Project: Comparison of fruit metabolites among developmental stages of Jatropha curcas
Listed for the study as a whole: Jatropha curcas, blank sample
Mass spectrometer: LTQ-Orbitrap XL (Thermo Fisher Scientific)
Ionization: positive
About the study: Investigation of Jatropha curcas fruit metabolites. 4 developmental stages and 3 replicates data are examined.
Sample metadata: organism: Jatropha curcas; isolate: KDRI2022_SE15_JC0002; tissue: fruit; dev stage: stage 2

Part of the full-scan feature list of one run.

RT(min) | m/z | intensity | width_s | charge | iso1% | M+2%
5.70 | 198.124 | 4.6e5 | 7 | - | - | -
5.70 | 468.826 | 3.0e5 | 5 | - | - | -
5.70 | 604.759 | 2.7e5 | 7 | - | - | -
5.70 | 201.993 | 1.7e5 | 12 | - | - | -
5.70 | 434.926 | 1.6e5 | 7 | - | - | -
5.70 | 517.012 | 1.2e5 | 5 | - | - | -
5.70 | 492.785 | 1.2e5 | 5 | - | - | -
5.70 | 102.128 | 1.1e5 | 12 | - | - | -
5.70 | 372.848 | 1.1e5 | 7 | - | - | -
5.70 | 174.887 | 1.0e5 | 9 | - | - | -
5.70 | 454.829 | 9.4e4 | 7 | - | - | -
5.70 | 310.819 | 7.6e4 | 7 | - | - | -
5.70 | 220.093 | 6.4e4 | 9 | - | - | -
5.72 | 298.993 | 4.9e5 | 9 | - | - | -
5.72 | 103.112 | 4.6e5 | 18 | - | - | -
5.72 | 448.166 | 3.8e5 | 5 | - | - | -
5.72 | 107.053 | 3.6e5 | 7 | - | - | -
5.72 | 557.111 | 3.1e5 | 9 | 1 | 25 | -
5.72 | 366.080 | 3.0e5 | 5 | - | - | -
5.72 | 171.017 | 2.8e5 | 9 | - | - | -
5.72 | 265.112 | 2.7e5 | 9 | - | - | -
5.72 | 286.113 | 2.3e5 | 7 | - | - | -
5.72 | 399.090 | 2.2e5 | 9 | - | - | -
5.72 | 377.041 | 2.1e5 | 12 | - | - | -
5.72 | 268.103 | 2.0e5 | 10 | - | - | -
5.72 | 200.076 | 1.8e5 | 9 | - | - | -
5.72 | 210.977 | 1.8e5 | 7 | - | - | -
5.72 | 298.097 | 1.8e5 | 5 | - | - | -
5.72 | 180.087 | 1.6e5 | 7 | - | - | -
5.72 | 437.936 | 1.4e5 | 5 | - | - | -
5.72 | 624.198 | 1.4e5 | 5 | - | - | -
5.72 | 203.103 | 9.6e4 | 9 | - | - | -
5.72 | 811.919 | 9.4e4 | 10 | - | - | -
5.72 | 373.030 | 7.9e4 | 9 | - | - | -
5.72 | 481.080 | 6.8e4 | 7 | - | - | -
5.75 | 188.067 | 3.0e5 | 7 | - | - | -
5.75 | 164.055 | 2.7e5 | 7 | - | - | -
5.75 | 171.149 | 2.3e5 | 18 | - | - | -
5.75 | 151.080 | 2.3e5 | 8 | - | - | -
5.75 | 393.001 | 2.3e5 | 10 | - | - | -
5.75 | 163.071 | 1.9e5 | 7 | - | - | -
5.75 | 295.024 | 1.6e5 | 10 | - | - | -
5.75 | 236.165 | 1.3e5 | 15 | - | - | -
5.75 | 198.097 | 1.2e5 | 10 | - | - | -
5.75 | 282.087 | 1.1e5 | 7 | - | - | -
5.75 | 170.056 | 1.1e5 | 8 | - | - | -
5.75 | 192.087 | 9.6e4 | 7 | - | - | -
5.75 | 286.044 | 9.3e4 | 7 | - | - | -
5.75 | 243.027 | 8.4e4 | 8 | - | - | -
5.75 | 385.092 | 8.3e4 | 7 | - | - | -
5.75 | 173.021 | 8.2e4 | 8 | - | - | -
5.75 | 361.134 | 8.1e4 | 7 | - | - | -
5.75 | 204.098 | 7.7e4 | 7 | - | - | -
5.75 | 134.064 | 7.7e4 | 11 | - | - | -
5.75 | 290.076 | 7.3e4 | 7 | - | - | -
5.75 | 239.087 | 7.0e4 | 7 | - | - | -
5.75 | 351.069 | 6.9e4 | 8 | - | - | -
5.75 | 414.046 | 6.3e4 | 7 | - | - | -
5.78 | 394.075 | 6.0e5 | 8 | 1 | 9 | -
5.78 | 279.048 | 5.8e5 | 10 | 1 | 7 | -
5.78 | 172.001 | 4.6e5 | 8 | - | - | -
5.78 | 134.041 | 3.9e5 | 5 | - | - | -
5.78 | 134.047 | 3.6e5 | 6 | - | - | -
5.78 | 140.011 | 2.9e5 | 13 | - | - | -
5.78 | 341.030 | 2.3e5 | 10 | - | - | -
5.78 | 216.063 | 2.2e5 | 8 | - | - | -
5.78 | 159.042 | 2.0e5 | 13 | - | - | -
5.78 | 134.039 | 1.8e5 | 5 | - | - | -
5.78 | 652.193 | 1.7e5 | 7 | - | - | -
5.78 | 306.058 | 1.7e5 | 10 | - | - | -
5.78 | 259.129 | 1.4e5 | 7 | - | - | -
5.78 | 277.139 | 1.4e5 | 8 | - | - | -
5.78 | 321.104 | 1.4e5 | 7 | - | - | -
5.78 | 305.134 | 1.1e5 | 7 | - | - | -
5.78 | 134.052 | 1.0e5 | 6 | - | - | -
5.78 | 134.037 | 9.8e4 | 8 | - | - | -
5.78 | 323.978 | 8.4e4 | 8 | - | - | -
5.78 | 367.955 | 8.2e4 | 8 | - | - | -
5.78 | 187.126 | 7.6e4 | 17 | - | - | -
5.78 | 526.039 | 6.8e4 | 8 | - | - | -
5.78 | 465.932 | 6.3e4 | 7 | - | - | -
5.81 | 476.161 | 6.6e5 | 16 | 1 | 17 | -
5.81 | 267.082 | 5.3e5 | 6 | - | - | -
5.81 | 181.071 | 4.3e5 | 10 | 1 | 5 | -
5.81 | 314.108 | 2.8e5 | 8 | - | - | -
5.81 | 252.144 | 2.8e5 | 8 | - | - | -
5.81 | 135.042 | 1.3e5 | 10 | - | - | -
5.81 | 234.109 | 1.2e5 | 10 | - | - | -
5.81 | 307.934 | 1.2e5 | 8 | - | - | -
5.81 | 380.095 | 9.9e4 | 10 | - | - | -
5.81 | 156.042 | 9.2e4 | 8 | - | - | -
5.81 | 247.058 | 8.9e4 | 11 | - | - | -
5.81 | 365.059 | 8.6e4 | 6 | - | - | -
5.81 | 428.062 | 8.5e4 | 6 | - | - | -
5.81 | 560.182 | 7.8e4 | 11 | - | - | -
5.81 | 446.151 | 7.7e4 | 11 | - | - | -
5.81 | 486.994 | 6.2e4 | 6 | - | - | -
5.83 | 147.074 | 6.8e5 | 10 | - | - | -
5.83 | 131.053 | 3.9e5 | 5 | 1 | 13 | -
5.83 | 280.114 | 1.5e5 | 10 | - | - | -
5.83 | 147.083 | 1.3e5 | 11 | - | - | -
5.83 | 258.145 | 1.3e5 | 8 | - | - | -
5.83 | 147.069 | 1.2e5 | 11 | - | - | -
5.83 | 172.072 | 1.1e5 | 11 | - | - | -
5.83 | 800.267 | 7.2e4 | 8 | - | - | -
5.83 | 516.919 | 7.1e4 | 6 | - | - | -
5.83 | 380.986 | 6.5e4 | 6 | - | - | -
5.86 | 148.074 | 5.2e5 | 8 | - | - | -
5.86 | 101.071 | 2.3e5 | 8 | - | - | -
5.86 | 167.022 | 1.8e5 | 8 | - | - | -
5.86 | 320.965 | 1.3e5 | 8 | - | - | -
5.86 | 404.140 | 1.2e5 | 8 | - | - | -
5.86 | 407.106 | 1.0e5 | 6 | - | - | -
5.86 | 291.130 | 9.8e4 | 11 | - | - | -
5.86 | 418.942 | 9.2e4 | 6 | - | - | -
5.86 | 393.127 | 6.8e4 | 6 | - | - | -
5.89 | 102.055 | 5.7e5 | 5 | - | - | -
5.89 | 147.074 | 5.1e5 | 8 | - | - | -
5.89 | 147.082 | 3.6e5 | 11 | - | - | -
5.89 | 490.140 | 3.4e5 | 11 | 1 | 21 | -
5.89 | 503.172 | 2.5e5 | 8 | - | - | -
5.89 | 147.085 | 1.1e5 | 13 | - | - | -
5.89 | 130.052 | 6.9e4 | 8 | - | - | -
5.89 | 665.225 | 6.7e4 | 8 | - | - | -
5.89 | 221.077 | 6.7e4 | 10 | - | - | -
5.89 | 309.129 | 6.4e4 | 8 | - | - | -
5.91 | 489.193 | 3.0e5 | 10 | 1 | 20 | -
5.91 | 290.064 | 1.4e5 | 8 | - | - | -
5.91 | 309.058 | 1.4e5 | 9 | - | - | -
5.91 | 253.092 | 1.3e5 | 19 | - | - | -
5.91 | 147.068 | 1.3e5 | 13 | - | - | -
5.91 | 638.214 | 8.0e4 | 13 | - | - | -
5.91 | 651.246 | 7.2e4 | 6 | - | - | -
5.94 | 460.166 | 4.9e5 | 6 | - | - | -
5.94 | 395.059 | 4.5e5 | 9 | 1 | 11 | -
5.94 | 250.140 | 2.7e5 | 8 | - | - | -
5.94 | 206.102 | 2.1e5 | 6 | - | - | -
5.94 | 462.182 | 2.1e5 | 8 | - | - | -
5.94 | 162.076 | 1.3e5 | 16 | - | - | -
5.94 | 142.027 | 1.1e5 | 6 | - | - | -
5.94 | 411.053 | 9.6e4 | 8 | - | - | -
5.94 | 297.202 | 7.3e4 | 8 | - | - | -
5.96 | 284.134 | 3.1e5 | 8 | - | - | -
5.96 | 207.134 | 2.8e5 | 6 | - | - | -
5.96 | 608.240 | 1.4e5 | 9 | - | - | -
5.96 | 374.129 | 1.3e5 | 9 | - | - | -
5.96 | 300.129 | 1.1e5 | 9 | - | - | -
5.96 | 504.156 | 1.1e5 | 6 | - | - | -
5.96 | 399.090 | 7.7e4 | 22 | - | - | -
5.96 | 476.197 | 6.5e4 | 6 | - | - | -
5.96 | 199.450 | 6.5e4 | 52 | - | - | -
5.99 | 218.113 | 1.0e5 | 8 | - | - | -
5.99 | 148.056 | 7.4e4 | 6 | - | - | -
6.02 | 490.177 | 4.4e5 | 19 | 1 | 16 | -
6.02 | 116.071 | 2.0e5 | 13 | - | - | -
6.02 | 104.104 | 1.9e5 | 5 | - | - | -
6.02 | 235.021 | 1.3e5 | 14 | - | - | -
6.02 | 104.113 | 9.2e4 | 11 | - | - | -
6.02 | 275.135 | 7.6e4 | 10 | - | - | -
6.04 | 520.224 | 8.3e4 | 14 | - | - | -
6.07 | 180.087 | 5.2e5 | 8 | - | - | -
6.07 | 113.000 | 4.5e5 | 10 | - | - | -
6.07 | 241.128 | 4.4e5 | 13 | 1 | 10 | -
6.07 | 361.134 | 3.7e5 | 10 | 1 | 19 | -
6.07 | 275.053 | 3.1e5 | 10 | - | - | -
6.07 | 179.055 | 2.8e5 | 11 | - | - | -
6.07 | 133.050 | 2.4e5 | 11 | - | - | -
6.07 | 293.063 | 1.9e5 | 8 | - | - | -
6.07 | 115.039 | 1.6e5 | 19 | - | - | -
6.07 | 564.214 | 8.6e4 | 10 | - | - | -
6.07 | 341.108 | 6.5e4 | 10 | - | - | -
6.10 | 183.086 | 3.7e5 | 13 | - | - | -
6.10 | 176.103 | 3.0e5 | 10 | - | - | -
6.10 | 144.066 | 2.3e5 | 24 | - | - | -
6.10 | 109.028 | 1.9e5 | 16 | - | - | -
6.10 | 118.061 | 1.0e5 | 10 | - | - | -
6.10 | 579.213 | 8.8e4 | 8 | - | - | -
6.10 | 165.076 | 8.7e4 | 8 | - | - | -
6.10 | 240.108 | 7.2e4 | 11 | - | - | -
6.12 | 223.081 | 2.6e5 | 11 | - | - | -
6.12 | 219.170 | 2.4e5 | 8 | - | - | -
6.12 | 160.061 | 1.9e5 | 11 | - | - | -
6.12 | 166.053 | 1.7e5 | 10 | - | - | -
6.12 | 179.129 | 1.3e5 | 15 | 2 | 24 | -
6.12 | 355.124 | 1.1e5 | 13 | - | - | -
6.12 | 325.102 | 1.0e5 | 13 | - | - | -
6.12 | 550.198 | 9.4e4 | 10 | - | - | -
6.12 | 244.095 | 8.6e4 | 10 | - | - | -
6.12 | 439.142 | 8.4e4 | 13 | - | - | -
6.12 | 262.103 | 8.3e4 | 22 | - | - | -
6.12 | 759.277 | 6.5e4 | 10 | - | - | -
6.15 | 266.123 | 2.4e5 | 11 | - | - | -
6.15 | 248.124 | 1.6e5 | 15 | - | - | -
6.15 | 167.034 | 1.3e5 | 11 | - | - | -
6.15 | 205.071 | 8.2e4 | 11 | - | - | -
6.18 | 487.166 | 5.9e5 | 16 | 1 | 21 | -
6.18 | 271.081 | 5.8e5 | 10 | 1 | 10 | -
6.18 | 505.176 | 4.7e5 | 15 | - | - | -
6.18 | 649.219 | 4.5e5 | 10 | 1 | 23 | -
6.18 | 259.081 | 4.4e5 | 10 | - | - | -
